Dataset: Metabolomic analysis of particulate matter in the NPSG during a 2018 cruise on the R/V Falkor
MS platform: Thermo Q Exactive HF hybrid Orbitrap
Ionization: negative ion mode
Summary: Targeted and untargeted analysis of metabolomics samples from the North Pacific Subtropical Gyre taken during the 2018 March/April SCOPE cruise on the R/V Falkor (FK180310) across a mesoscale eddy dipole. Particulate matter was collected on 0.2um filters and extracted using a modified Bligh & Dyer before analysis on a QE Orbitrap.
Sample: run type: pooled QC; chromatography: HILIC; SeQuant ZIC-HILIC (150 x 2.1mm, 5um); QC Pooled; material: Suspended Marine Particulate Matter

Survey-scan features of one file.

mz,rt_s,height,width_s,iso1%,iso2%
82.029,328,4.9e5,6,-,-
134.035,328,4.8e5,5,-,-
121.051,328,4.6e5,7,-,-
163.062,328,4.0e5,5,-,-
130.040,328,4.0e5,8,-,-
133.051,328,3.9e5,5,-,-
66.009,328,3.7e5,16,-,-
157.051,328,3.7e5,6,-,-
171.067,328,3.5e5,8,-,-
122.035,328,3.2e5,5,-,-
110.035,328,3.1e5,6,-,-
162.067,328,3.0e5,6,-,-
186.078,328,2.5e5,5,-,-
144.056,328,2.3e5,10,-,-
147.066,328,2.2e5,10,-,-
108.056,328,2.1e5,4,-,-
146.071,328,1.9e5,11,-,-
97.040,328,1.5e5,16,-,-
172.062,328,1.3e5,8,-,-
138.030,328,1.2e5,10,-,-
149.046,328,1.2e5,8,-,-
213.073,328,1.1e5,12,-,-
200.094,328,1.1e5,8,-,-
96.008,328,8.8e4,7,-,-
356.885,329,1.1e5,5,-,-
349.187,329,1.0e5,7,-,-
255.088,329,1.0e5,7,-,-
109.999,330,8.4e4,10,-,-
301.166,330,8.3e4,12,-,-
61.027,331,2.6e5,26,-,-
60.980,331,1.5e5,12,-,-
185.154,332,2.5e5,17,-,-
275.114,333,2.5e5,118,-,-
335.172,333,2.3e5,97,-,-
215.165,333,1.5e5,49,-,-
285.135,333,1.3e5,41,-,-
359.172,333,9.2e4,24,-,-
227.370,334,1.5e5,8,-,-
278.133,334,1.3e5,84,-,-
277.166,334,1.0e5,26,-,-
